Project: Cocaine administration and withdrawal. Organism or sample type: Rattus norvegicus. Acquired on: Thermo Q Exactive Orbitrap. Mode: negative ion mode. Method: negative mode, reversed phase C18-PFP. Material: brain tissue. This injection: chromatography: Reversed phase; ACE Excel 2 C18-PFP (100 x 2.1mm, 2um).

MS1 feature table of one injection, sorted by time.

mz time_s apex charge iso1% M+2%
271.2 161 1.1e4 1 18 -
985.4 161 7.7e3 - - -
399.3 161 7.2e3 - - -
855.2 161 7.1e3 - - -
967.0 161 5.8e3 - - -
932.7 161 3.6e4 - - -
236.1 161 1.6e4 - - -
933.4 161 1.3e4 1 25 -
915.7 161 7.4e3 - - -
943.4 161 7.0e3 - - -
562.2 162 2.2e4 1 25 -
875.1 162 1.6e4 - - -
951.0 162 7.6e3 - - -
762.4 162 6.6e3 - - -
424.1 162 2.9e4 - - -
916.7 162 1.6e4 1 45 -
471.4 162 1.1e4 1 47 -
373.2 162 6.5e3 - - -
522.2 162 6.3e3 - - -
847.2 163 7.3e3 - - -
222.6 163 1.0e4 - - -
588.0 164 2.9e4 1 30 17
837.2 164 1.8e4 1 68 -
996.7 164 1.2e4 - - -
436.2 164 1.2e4 - - -
828.8 164 9.9e3 - - -
304.1 164 7.5e3 - - -
904.3 164 8.5e3 - - -
761.0 164 7.8e3 - - -
242.2 165 3.0e4 1 19 -
467.2 165 1.1e4 1 38 26
380.1 165 1.0e4 - - -
944.2 165 7.0e3 - - -
629.4 165 6.2e3 - - -
229.1 165 1.9e4 - - -
230.1 165 1.5e4 1 27 -
378.1 165 1.5e4 - - -
631.3 165 9.3e3 - - -
846.1 165 5.9e3 - - -
823.2 166 3.7e4 1 54 -
498.0 166 1.3e4 - - -
207.1 166 7.7e3 - - -
462.2 166 6.4e3 - - -
759.9 166 6.2e3 - - -
712.1 166 6.2e3 - - -
460.1 166 6.0e3 - - -
903.4 166 5.9e3 - - -
425.3 166 1.2e4 1 38 -
845.2 166 9.5e3 1 65 -
520.1 166 8.6e3 1 33 -
359.2 166 7.2e3 - - -
372.3 166 7.1e3 - - -
780.7 166 6.8e3 - - -
862.9 166 6.0e3 - - -
969.1 167 1.2e4 - - -
377.2 167 8.7e3 - - -
305.0 167 1.1e4 1 17 -
969.7 167 1.0e4 1 30 -
822.6 167 5.7e3 - - -
862.1 168 7.3e3 - - -
388.1 168 6.9e3 - - -
370.2 168 6.4e3 - - -
931.4 168 3.1e4 1 53 20
410.3 168 3.0e4 1 27 -
987.3 168 6.5e3 - - -
861.3 168 5.9e3 - - -
265.1 169 1.1e4 - - -
747.4 169 8.2e3 1 75 -
839.6 169 6.3e3 - - -
379.1 169 1.3e4 - - -
263.1 169 1.2e4 - - -
996.6 170 3.5e4 1 62 -
750.1 170 1.9e4 1 33 -
869.2 170 1.4e4 - - -
492.5 170 1.4e4 - - -
359.1 170 1.3e4 - - -
229.2 170 9.4e3 - - -
493.1 170 1.1e4 - - -
642.2 170 7.9e3 - - -
868.3 170 7.9e3 - - -
574.1 170 7.4e3 1 39 -
811.1 170 5.9e3 - - -
515.3 171 1.3e4 1 26 -
391.2 171 5.8e3 - - -
524.2 171 5.8e3 - - -
206.0 171 3.4e4 1 16 -
939.7 171 3.1e4 1 24 11
953.2 171 7.5e3 - - -
950.3 171 5.9e3 - - -
522.1 172 1.0e4 1 37 -
981.6 172 7.8e3 1 55 -
465.2 172 1.5e4 1 41 -
699.1 172 1.5e4 - - -
350.2 172 1.3e4 1 21 -
543.3 172 1.2e4 1 27 -
263.1 172 1.2e4 - - -
267.2 172 9.3e3 - - -
300.2 172 7.8e3 - - -
240.1 172 7.4e3 - - -
920.1 172 7.4e3 - - -
352.2 172 7.3e3 - - -
852.6 172 6.8e3 1 71 -
988.2 172 6.2e3 - - -
667.2 172 5.8e3 - - -
495.0 172 3.5e4 1 25 29
340.2 172 1.8e4 1 24 -
623.2 172 1.3e4 1 54 -
318.1 172 1.2e4 - - -
388.1 172 1.2e4 - - -
986.2 172 1.2e4 - - -
857.2 172 1.1e4 1 51 -
281.9 172 1.0e4 - - -
498.0 172 9.0e3 1 37 -
238.1 172 8.9e3 - - -
807.9 172 8.9e3 - - -
864.3 172 8.7e3 - - -
725.1 172 8.2e3 - - -
518.2 172 7.8e3 - - -
730.1 172 7.3e3 - - -
319.2 172 6.5e3 - - -
550.0 172 6.4e3 - - -
902.6 172 6.1e3 - - -
632.3 172 6.0e3 - - -
330.1 173 1.7e4 1 25 -
839.0 173 1.7e4 1 64 -
843.0 173 1.6e4 1 82 -
705.1 173 1.4e4 1 25 -
786.5 173 1.4e4 - - -
939.0 173 1.2e4 - - -
332.2 173 9.4e3 - - -
955.1 173 9.2e3 - - -
636.2 173 8.7e3 - - -
354.2 173 8.3e3 - - -
984.4 173 8.2e3 - - -
878.9 173 7.3e3 - - -
654.2 173 7.0e3 - - -
435.1 173 6.7e3 - - -
735.1 173 6.6e3 - - -
695.2 173 6.4e3 - - -
588.1 173 6.3e3 - - -
785.8 173 6.3e3 - - -
437.0 173 6.3e3 - - -
756.3 173 6.1e3 - - -
718.9 173 5.8e3 - - -
572.1 173 5.7e3 - - -
835.4 173 5.7e3 1 54 -
181.1 173 3.1e4 - - -
641.9 173 2.4e4 1 47 -
841.0 173 2.2e4 1 65 -
243.9 173 1.7e4 - - -
183.1 173 1.6e4 - - -
644.0 173 1.2e4 - - -
691.8 173 9.9e3 - - -
977.8 173 8.3e3 1 64 -
976.2 173 8.1e3 - - -
834.0 173 8.0e3 - - -
662.0 173 8.0e3 - - -
870.3 173 7.9e3 - - -
909.1 173 7.8e3 1 62 -
658.0 173 7.7e3 - - -
696.3 173 7.6e3 - - -
234.0 173 7.6e3 - - -
734.5 173 7.2e3 - - -
455.3 173 7.0e3 1 47 -
634.1 173 6.8e3 - - -
531.3 173 6.7e3 - - -
540.2 173 6.3e3 - - -
814.2 173 6.2e3 - - -
847.7 173 6.2e3 - - -
990.4 173 6.0e3 - - -
349.3 173 6.0e3 - - -
656.9 173 5.7e3 - - -
618.2 174 3.8e4 1 49 -
640.1 174 2.5e4 1 31 -
622.2 174 2.4e4 - - -
328.3 174 2.0e4 1 35 -
423.1 174 1.7e4 - - -
693.0 174 9.4e3 - - -
862.7 174 9.1e3 - - -
700.2 174 8.9e3 - - -
705.5 174 8.8e3 1 40 -
161.0 174 8.7e3 - - -
464.0 174 8.2e3 - - -
958.3 174 8.1e3 1 56 -
871.3 174 7.7e3 1 29 -
962.8 174 7.6e3 - - -
861.2 174 7.4e3 - - -
205.1 174 7.2e3 - - -
586.0 174 7.2e3 - - -
892.8 174 7.2e3 - - -
656.2 174 7.1e3 - - -
665.1 174 7.0e3 1 45 -
663.1 174 6.3e3 1 69 -
830.9 174 6.1e3 - - -
279.2 174 5.9e3 - - -
165.1 174 5.8e3 - - -
829.7 174 5.7e3 - - -
459.2 174 5.6e3 - - -
302.2 174 3.5e4 1 16 -
894.0 174 1.7e4 1 68 -
859.7 174 1.6e4 1 56 -
637.9 174 1.3e4 - - -
479.2 174 1.2e4 - - -
983.1 174 1.0e4 - - -
850.2 174 1.0e4 - - -
750.7 174 9.8e3 - - -
258.2 174 9.7e3 - - -
804.1 174 9.6e3 1 79 -
554.1 174 9.0e3 - - -
578.2 174 8.4e3 - - -
913.1 174 7.9e3 - - -
438.2 174 7.7e3 - - -
865.0 174 7.4e3 - - -
866.0 174 7.1e3 - - -
851.6 174 7.0e3 - - -
519.2 174 6.7e3 - - -
991.9 174 6.1e3 - - -
932.9 174 5.9e3 - - -
738.1 174 3.6e4 1 52 -
446.1 174 2.2e4 1 32 -
474.3 174 2.1e4 1 30 -
956.6 174 1.8e4 1 20 -
581.1 174 1.6e4 1 53 -
922.9 174 9.8e3 1 73 -
915.0 174 9.2e3 - - -
960.8 174 8.7e3 1 48 -
760.2 174 8.1e3 1 75 -
213.2 174 7.5e3 - - -
439.1 174 7.4e3 - - -
467.2 174 7.2e3 1 33 -
559.9 174 7.2e3 - - -
966.1 174 7.0e3 - - -
875.4 174 6.5e3 - - -
728.1 174 5.6e3 - - -
371.1 175 2.8e4 1 37 -
735.6 175 1.8e4 - - -
583.1 175 1.3e4 - - -
980.9 175 1.1e4 - - -
757.6 175 1.0e4 - - -
383.2 175 8.4e3 - - -
782.2 175 7.6e3 - - -
281.2 175 7.6e3 - - -
959.9 175 7.6e3 - - -
585.4 175 7.3e3 1 46 -
831.8 175 6.9e3 - - -
272.1 175 6.4e3 - - -
270.1 175 1.9e4 - - -
945.5 175 1.3e4 1 58 -
734.1 175 9.0e3 - - -
559.1 175 8.5e3 - - -
477.3 175 8.2e3 - - -
729.2 175 7.8e3 - - -
922.3 176 1.0e4 - - -
628.2 176 8.8e3 1 44 -
731.3 176 8.7e3 - - -
293.2 176 6.4e3 - - -
747.2 176 1.9e4 - - -
732.0 176 1.7e4 1 54 -
458.0 176 1.2e4 - - -
849.2 176 1.0e4 - - -
920.0 176 6.7e3 - - -
719.7 176 5.9e3 - - -
381.9 177 1.8e4 - - -
384.0 177 8.4e3 - - -
786.1 177 7.8e3 - - -
764.4 177 7.1e3 - - -
787.0 177 7.0e3 - - -
911.0 177 7.0e3 - - -
460.1 177 6.8e3 - - -
592.3 177 6.1e3 1 28 -
888.4 177 2.0e4 1 53 -
764.8 177 1.0e4 - - -
768.0 177 5.8e3 1 69 -
888.7 178 3.2e4 1 34 -
241.2 178 1.5e4 - - -
601.8 178 1.4e4 - - -
603.7 178 9.6e3 1 32 -
930.4 178 5.6e3 - - -
733.6 178 1.2e4 - - -
767.0 178 7.0e3 - - -
882.7 178 6.2e3 - - -
788.0 179 9.1e3 - - -
958.1 179 7.0e3 - - -
642.4 179 1.7e4 1 39 -
735.2 179 1.4e4 - - -
760.2 179 1.2e4 - - -
958.6 179 6.3e3 - - -
536.3 179 6.3e3 1 36 -
812.1 179 5.8e3 - - -
750.3 179 2.4e4 - - -
287.1 179 2.2e4 1 20 -
893.4 179 1.2e4 - - -
848.7 179 9.8e3 - - -
759.3 179 9.1e3 - - -
667.0 179 7.9e3 1 39 -
788.5 179 6.7e3 - - -
411.2 179 6.3e3 1 32 -
574.1 179 6.1e3 - - -
773.1 180 3.3e4 1 38 -
775.2 180 2.1e4 1 45 -
271.2 180 2.0e4 - - -
892.5 180 1.3e4 - - -
811.5 180 1.2e4 - - -
242.2 180 1.1e4 - - -
904.0 180 8.0e3 - - -
934.7 180 6.9e3 1 87 -
338.3 180 6.5e3 - - -
770.5 180 3.3e4 1 35 -
726.1 180 2.6e4 1 47 14
377.2 180 2.1e4 1 23 -
528.4 180 1.5e4 - - -
397.2 180 1.2e4 - - -
557.2 180 7.0e3 - - -
789.3 180 6.9e3 1 44 -
795.1 180 6.5e3 - - -
758.3 180 5.9e3 - - -
870.6 181 1.2e4 1 42 -
473.2 181 6.2e3 - - -
991.2 181 2.6e4 - - -
465.2 181 1.7e4 1 24 17
253.2 181 1.4e4 - - -
471.2 181 8.9e3 - - -
850.5 181 7.3e3 1 61 -
961.4 181 7.1e3 - - -
921.2 182 2.7e4 1 37 -
803.1 182 2.5e4 1 29 -
827.1 182 9.6e3 - - -
814.5 182 8.7e3 - - -
713.4 182 8.2e3 - - -
972.9 182 8.2e3 - - -
937.1 182 7.0e3 - - -
714.5 182 6.4e3 1 60 -
961.0 182 6.4e3 - - -
772.1 182 5.9e3 - - -
660.7 182 7.6e3 - - -
585.4 182 6.3e3 - - -
936.8 182 5.8e3 - - -
373.1 183 2.0e4 1 24 -
241.1 183 1.3e4 - - -
507.3 183 6.0e3 - - -
531.0 183 3.0e4 - - -
283.1 183 2.7e4 1 24 -
992.3 183 1.2e4 - - -
639.0 183 7.0e3 - - -
532.0 184 2.3e4 1 25 9
348.8 184 1.5e4 - - -
880.2 184 1.3e4 - - -
224.1 184 9.8e3 - - -
981.8 184 9.8e3 1 65 -
207.1 184 6.1e3 - - -
442.2 184 8.2e3 1 47 -
603.2 184 6.8e3 1 34 -
880.7 184 6.4e3 - - -
981.1 185 2.2e4 - - -
558.7 185 1.6e4 1 45 -
866.8 185 6.7e3 - - -
988.9 185 1.1e4 1 58 -
145.0 185 8.3e3 - - -
944.2 185 6.9e3 1 61 -
739.4 186 1.2e4 - - -
989.2 186 8.5e3 1 72 -
988.2 186 6.5e3 - - -
377.0 186 6.3e3 - - -
539.1 186 5.9e3 - - -
677.4 187 1.2e4 - - -
896.4 187 1.2e4 1 69 -
472.3 187 1.1e4 - - -
796.1 187 8.9e3 - - -
354.2 187 7.8e3 1 36 -
467.4 187 7.2e3 - - -
777.2 187 7.2e3 - - -
814.0 187 6.8e3 1 80 -
802.5 187 3.8e4 1 60 -
228.1 187 3.5e4 - - -
754.0 187 3.0e4 1 36 -
752.1 187 2.8e4 1 39 -
775.9 187 2.6e4 - - -
619.4 187 2.5e4 1 33 -
756.1 187 1.8e4 1 46 24
789.7 187 1.6e4 1 34 -
627.8 187 1.5e4 - - -
997.9 187 1.4e4 - - -
470.3 187 1.3e4 - - -
225.2 187 1.2e4 - - -
818.4 187 1.1e4 1 68 -
732.2 187 8.6e3 - - -
787.7 187 8.2e3 - - -
468.6 187 8.2e3 - - -
961.5 187 7.9e3 - - -
525.0 187 7.4e3 - - -
474.2 187 7.2e3 - - -
795.0 187 7.0e3 - - -
845.4 187 6.8e3 - - -
497.4 187 6.3e3 - - -
667.2 187 5.9e3 - - -
977.9 187 5.8e3 - - -
770.2 187 5.7e3 1 67 -
951.1 187 5.6e3 - - -
996.5 188 2.6e4 - - -
229.2 188 2.2e4 1 14 -
